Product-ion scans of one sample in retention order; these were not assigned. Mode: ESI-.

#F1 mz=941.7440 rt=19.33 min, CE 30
(770.0576,1000) (242.5395,917) (210.2780,874) (194.0738,986) (139.6702,861) (122.6704,786)

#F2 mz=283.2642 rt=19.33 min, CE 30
(283.2642,1000) (201.0249,5)

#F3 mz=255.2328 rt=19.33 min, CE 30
(255.2326,1000) (173.0457,6)

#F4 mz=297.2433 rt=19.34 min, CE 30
(297.2435,1000) (121.0292,89)

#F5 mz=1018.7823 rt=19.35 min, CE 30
(1018.7911,577) (632.2774,116) (540.7070,132) (305.2479,532) (303.2332,1000) (281.2487,197) (277.2176,312) (269.2488,392) (267.2328,571)

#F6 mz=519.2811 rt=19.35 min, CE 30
(112.0990,438) (99.0454,418) (61.9886,441) (59.0137,1000)

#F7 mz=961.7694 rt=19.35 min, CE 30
(572.5342,534) (498.6365,499) (313.3706,580) (305.2503,1000) (213.2850,509) (144.6211,468)

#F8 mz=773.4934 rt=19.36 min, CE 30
(713.6772,33) (712.6697,82) (711.6614,32) (442.2468,23) (441.2418,66) (440.2298,21) (439.2263,75) (306.2518,175) (305.2485,1000) (305.2019,28) (304.2351,143) (303.2331,820) (152.9958,231) (121.0296,35)

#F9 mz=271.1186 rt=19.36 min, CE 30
(271.1188,1000) (87.0087,256)

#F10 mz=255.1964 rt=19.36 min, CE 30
(255.1985,1000) (173.0457,161)

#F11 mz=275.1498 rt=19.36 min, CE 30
(275.1522,1000) (193.9870,372) (85.9512,439) (59.0140,828)

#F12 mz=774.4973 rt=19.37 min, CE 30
(692.6526,37) (442.2421,46) (441.2428,65) (439.2269,68) (307.2578,33) (306.2519,409) (305.2486,1000) (304.2356,325) (303.2749,51) (303.2329,778) (152.9960,307) (87.0080,29)

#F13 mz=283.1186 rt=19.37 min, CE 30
(283.2642,1000) (283.1970,10) (282.2510,14)

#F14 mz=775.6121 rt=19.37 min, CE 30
(716.5984,246) (715.5946,1000) (706.4070,196) (517.5809,146) (417.4273,147) (370.6508,149) (307.2538,162) (306.2499,218) (305.2467,169) (304.2389,182) (303.2341,348) (241.2148,140)

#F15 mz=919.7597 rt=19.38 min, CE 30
(261.2735,759) (255.2324,894) (221.7613,761) (214.1309,726) (194.8596,786) (106.0170,1000) (102.1100,783)

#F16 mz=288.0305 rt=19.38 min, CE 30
(228.9810,37) (227.9730,155) (203.9730,117) (185.9623,71) (151.1823,11) (146.0343,12) (59.0138,1000) (51.9770,11)

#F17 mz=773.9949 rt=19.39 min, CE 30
(713.6741,24) (442.2467,31) (441.2341,41) (439.2270,58) (307.2593,33) (306.2516,181) (305.2940,34) (305.2486,1000) (304.2357,151) (303.2328,800) (303.1891,38) (187.1391,20) (152.9955,249) (96.9699,19)

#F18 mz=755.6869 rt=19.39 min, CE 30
(696.6770,65) (695.6723,1000) (694.6656,99) (693.6589,33) (677.6613,40) (659.6571,72) (465.4488,132) (464.4474,68) (453.4495,129) (452.4462,96) (410.4077,54) (409.4088,60) (254.2208,45) (253.2159,78)

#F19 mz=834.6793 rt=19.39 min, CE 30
(761.9647,47) (419.2157,50) (231.9722,46) (222.8476,45) (141.0168,1000)

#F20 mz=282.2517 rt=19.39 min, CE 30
(282.2517,1000) (201.0282,93) (185.1851,69) (121.9297,67) (93.0540,79) (59.0138,75)

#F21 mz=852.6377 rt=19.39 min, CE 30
(159.0664,59) (158.9756,561) (100.9335,1000) (97.0660,54)

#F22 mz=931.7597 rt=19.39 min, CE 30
(698.4373,848) (590.2794,1000) (548.8102,712) (546.4401,810) (546.3432,1000) (430.1185,711) (416.2669,881) (404.8796,755) (218.2445,782) (155.1638,864) (139.1830,763)

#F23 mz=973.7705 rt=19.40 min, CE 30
(203.3870,1000) (179.2155,872)

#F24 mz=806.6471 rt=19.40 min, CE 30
(570.4208,103) (308.1416,104) (293.8146,100) (112.9853,1000)

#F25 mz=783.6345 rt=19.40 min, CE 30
(724.6792,1000) (446.8727,161) (411.3851,229) (311.2961,265) (283.2652,227) (160.0898,164) (140.9257,155) (85.9534,160)

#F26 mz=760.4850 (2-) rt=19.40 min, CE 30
(879.6981,158) (724.6745,344) (630.0283,149) (621.8693,174) (424.9026,198) (305.2500,542) (303.2324,1000) (279.2336,228) (152.9956,208)

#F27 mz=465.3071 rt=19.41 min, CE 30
(405.2834,346) (290.2980,72) (172.0447,64) (130.1586,59) (61.9884,113) (59.0138,1000)

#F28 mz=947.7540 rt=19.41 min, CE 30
(525.5312,257) (486.9518,240) (283.2649,1000) (220.4547,271) (104.5998,261)

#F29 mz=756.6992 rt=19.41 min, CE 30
(696.6762,1000) (695.6766,107) (566.4188,80) (466.4530,111) (465.4508,118) (453.4479,98) (452.4490,84) (281.2483,149) (254.2204,99) (179.8079,75) (172.9308,89) (171.8695,84)

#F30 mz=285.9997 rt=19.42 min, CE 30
(274.7913,210) (225.9803,198) (147.1056,215) (70.0702,201) (59.0138,1000)

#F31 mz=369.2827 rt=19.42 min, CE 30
(369.2845,1000) (176.8212,127) (99.0083,146) (76.0957,116) (61.0832,125) (59.0139,226)

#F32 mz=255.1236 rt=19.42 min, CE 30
(87.0086,1000)

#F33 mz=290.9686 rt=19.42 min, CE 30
(127.0023,65) (111.9266,49) (61.9882,1000) (59.0140,111)

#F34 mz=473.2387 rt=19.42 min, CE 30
(373.8438,253) (322.7789,276) (68.9956,252) (59.0140,1000)

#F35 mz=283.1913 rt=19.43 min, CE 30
(283.2641,1000) (283.1972,8)

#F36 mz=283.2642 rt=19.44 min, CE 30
(283.2642,1000) (283.1983,9)

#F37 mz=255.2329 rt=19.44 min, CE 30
(255.2326,1000) (173.0451,9)

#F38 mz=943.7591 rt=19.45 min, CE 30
(833.1527,330) (745.9299,322) (269.2476,606) (255.2334,781) (242.2203,362) (241.2169,1000)

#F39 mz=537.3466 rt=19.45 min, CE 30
(511.3028,306) (477.3261,849) (457.0664,295) (289.2389,305) (214.1500,312) (59.0138,1000)

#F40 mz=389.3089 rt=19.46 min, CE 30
(369.2842,25) (262.5238,13) (255.3832,10) (223.5135,10) (101.2795,14) (91.7230,11) (87.0086,14) (59.0138,1000)

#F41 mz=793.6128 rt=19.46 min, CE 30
(793.6136,441) (779.5911,156) (778.5888,149) (763.5682,119) (316.1707,21) (301.1451,98) (296.3549,25) (248.1055,1000) (234.0870,22) (233.0817,744) (218.0588,71) (195.0665,50)

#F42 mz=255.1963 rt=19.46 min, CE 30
(255.1986,1000) (173.0452,101)

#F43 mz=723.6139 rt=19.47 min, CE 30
(663.6545,1000) (662.6445,151) (421.4250,181) (147.0736,107) (88.8952,117)

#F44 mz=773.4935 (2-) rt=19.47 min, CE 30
(649.5924,48) (470.3737,48) (441.2404,132) (439.2277,126) (377.8594,51) (306.2527,162) (305.2488,1000) (304.2357,124) (303.2329,975) (196.5923,45) (153.6169,47) (152.9966,198)

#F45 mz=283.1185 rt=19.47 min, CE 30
(283.2643,1000) (283.1984,9) (282.2523,15)

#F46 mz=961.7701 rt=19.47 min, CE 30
(309.6907,938) (289.4220,952) (272.6673,974) (153.1899,916) (141.7284,1000) (135.3960,952)

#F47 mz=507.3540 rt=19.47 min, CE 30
(287.7612,361) (271.2658,323) (61.9882,472) (59.0139,1000)

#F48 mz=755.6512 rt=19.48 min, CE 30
(695.6756,1000) (694.6669,197) (437.4165,127) (424.4183,98) (380.1443,90) (377.7574,96) (281.2497,166) (179.9663,112)

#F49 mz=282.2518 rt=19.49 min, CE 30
(282.2517,1000) (201.0247,64) (83.0499,64)

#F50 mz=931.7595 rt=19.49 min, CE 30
(857.0980,860) (813.4462,957) (470.3269,1000) (128.6367,888) (116.7057,985)

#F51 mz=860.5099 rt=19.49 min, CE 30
(473.1263,792) (300.5522,1000) (205.5746,808) (121.7647,867) (104.5650,812)

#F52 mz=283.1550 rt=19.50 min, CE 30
(283.3469,9) (283.2641,1000) (283.1984,9)

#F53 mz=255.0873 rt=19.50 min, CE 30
(87.0086,1000)

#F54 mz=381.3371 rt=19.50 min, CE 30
(381.3345,1000) (217.0041,535) (121.0294,240) (110.0092,209) (84.0449,152) (80.0314,149) (73.0303,171) (61.9882,179) (59.0138,195)

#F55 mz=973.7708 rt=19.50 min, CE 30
(780.6828,926) (374.7757,844) (341.0445,986) (162.8212,1000)

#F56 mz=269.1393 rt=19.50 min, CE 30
(269.1396,847) (57.9578,1000)

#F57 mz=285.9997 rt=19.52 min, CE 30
(142.8625,160) (59.0139,1000)

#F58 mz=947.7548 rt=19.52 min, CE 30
(932.4219,108) (643.2992,108) (618.7883,111) (284.2682,217) (283.2643,1000) (173.2134,113)

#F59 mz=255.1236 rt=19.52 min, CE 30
(173.0458,1000)

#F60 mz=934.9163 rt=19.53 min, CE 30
(325.2768,479) (323.9875,543) (313.1486,488) (283.2656,1000)

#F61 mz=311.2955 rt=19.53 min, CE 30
(311.2990,1000) (223.2070,395) (69.0604,159)

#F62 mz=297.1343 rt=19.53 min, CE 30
(123.0799,1000)

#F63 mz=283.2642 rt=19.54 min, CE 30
(283.3462,7) (283.3298,6) (283.2642,1000) (283.1976,9)

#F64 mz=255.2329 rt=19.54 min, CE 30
(255.2326,1000) (173.0454,7)

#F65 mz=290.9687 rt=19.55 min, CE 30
(222.2142,55) (184.9562,65) (61.9883,1000) (59.0138,129)

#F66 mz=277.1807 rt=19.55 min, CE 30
(277.1831,1000) (106.1252,194) (72.9981,156) (59.0138,216)

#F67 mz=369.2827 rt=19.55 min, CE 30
(369.2855,1000) (349.0166,129) (296.9464,144) (158.1153,135) (99.0089,200) (77.0776,159) (59.0139,191)

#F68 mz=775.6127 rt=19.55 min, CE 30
(716.5940,211) (715.5945,1000) (306.2500,164) (305.2494,308) (304.2323,188) (303.2299,170) (141.8980,109)

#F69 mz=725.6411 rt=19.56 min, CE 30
(707.6748,170) (665.6576,210) (467.4299,533) (466.4261,330) (455.4297,628) (454.4266,454) (412.3877,1000) (411.3854,904) (410.4000,176) (366.3818,358) (365.3792,324) (282.2504,158) (281.2488,237) (269.2488,282)

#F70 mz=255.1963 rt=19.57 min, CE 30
(255.1991,1000) (87.0083,106)

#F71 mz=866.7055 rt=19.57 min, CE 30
(861.3233,73) (724.6813,219) (628.3944,69) (301.0504,65) (198.7931,76) (152.9462,71) (141.0170,1000) (98.9083,66)

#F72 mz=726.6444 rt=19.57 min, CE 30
(468.4308,395) (467.4323,415) (466.4242,200) (456.4341,337) (455.4278,575) (454.4210,306) (413.3904,611) (412.3873,1000) (411.3857,511) (366.3817,332) (282.2516,198) (281.2486,180) (270.2531,202) (269.2488,215)

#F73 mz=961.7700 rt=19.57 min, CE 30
(276.7534,1000) (208.0670,799) (159.8543,805) (156.0158,876) (122.0661,947)

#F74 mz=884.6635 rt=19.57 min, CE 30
(825.0069,65) (327.8992,69) (199.2292,59) (181.0011,56) (158.9751,823) (116.8447,64) (100.9334,1000)

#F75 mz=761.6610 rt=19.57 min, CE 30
(725.6827,280) (724.6774,61) (593.8032,46) (441.2405,75) (439.2276,52) (306.2511,254) (305.2485,1000) (304.2383,108) (303.2325,737) (282.2577,48) (281.2481,309) (280.2386,65) (279.2327,376) (152.9957,317)

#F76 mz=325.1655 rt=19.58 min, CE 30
(311.2549,738) (282.1737,1000) (225.1494,808) (59.0140,998)

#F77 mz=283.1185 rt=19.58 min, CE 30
(283.3467,8) (283.2641,1000) (283.1976,12) (283.1554,6) (282.2540,12)

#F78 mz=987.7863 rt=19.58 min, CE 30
(935.1534,905) (870.3555,928) (144.9650,1000)

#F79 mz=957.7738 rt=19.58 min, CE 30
(501.8762,915) (245.3940,1000) (203.3545,913) (164.9831,839) (131.3106,908) (124.5743,872) (105.2666,945)

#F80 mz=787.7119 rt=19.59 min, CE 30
(727.6908,1000) (726.6814,182) (725.6862,136) (456.4234,139) (267.2309,151) (126.8317,130) (107.8557,137) (104.8907,136)

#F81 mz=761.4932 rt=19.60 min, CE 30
(725.6882,119) (724.6808,106) (441.2486,60) (359.4353,46) (306.2534,144) (305.2484,1000) (304.2366,139) (303.2324,680) (281.2486,292) (280.2361,45) (279.2327,319) (152.9954,302) (131.0515,47)

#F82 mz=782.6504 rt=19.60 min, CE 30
(434.3707,233) (324.2554,1000) (296.7168,158) (277.8017,144) (211.0870,156) (114.1164,179) (88.1005,165)

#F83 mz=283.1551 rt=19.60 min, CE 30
(283.3470,7) (283.2643,1000) (283.1974,10)

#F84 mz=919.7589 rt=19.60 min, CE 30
(692.9207,871) (306.4636,1000) (105.7455,867)

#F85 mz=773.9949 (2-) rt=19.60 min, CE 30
(1037.1847,49) (441.2428,153) (439.2220,61) (314.5957,43) (306.2542,125) (305.2483,1000) (305.2072,33) (303.2332,406) (177.5797,40) (170.1121,51) (164.1485,42) (152.9964,125)

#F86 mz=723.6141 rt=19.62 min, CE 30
(664.6579,236) (663.6502,1000) (662.6436,309) (633.6442,126) (631.6196,67) (466.4270,83) (454.4261,91) (436.4172,71) (421.4221,254) (420.4235,225) (411.3860,197) (395.4082,74) (281.2499,94) (223.2068,69)

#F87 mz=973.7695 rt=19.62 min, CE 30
(598.8702,850) (159.8275,1000)

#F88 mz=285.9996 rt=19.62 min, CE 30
(89.0944,142) (59.0137,1000)

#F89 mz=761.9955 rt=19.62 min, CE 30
(725.6920,60) (439.2272,63) (367.1354,53) (306.2528,191) (305.2487,1000) (304.2363,132) (303.2758,89) (303.2332,874) (282.2508,67) (281.2479,353) (280.2385,78) (279.2325,344) (229.9681,57) (152.9956,294)

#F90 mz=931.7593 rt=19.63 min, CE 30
(793.3178,949) (506.5683,889) (371.2485,919) (97.6986,1000)

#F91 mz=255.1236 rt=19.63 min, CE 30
(173.0438,1000)

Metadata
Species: Caenorhabditis elegans
Acquired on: Thermo Orbitrap ID-X Tribrid
Medium: NGM plates with OP50, 51 mM NaCl
Genotype: wild type
Time: day 1 adult
Method: negative mode lipidomics, C18
Material: whole worms (day 1 adults)
Sample: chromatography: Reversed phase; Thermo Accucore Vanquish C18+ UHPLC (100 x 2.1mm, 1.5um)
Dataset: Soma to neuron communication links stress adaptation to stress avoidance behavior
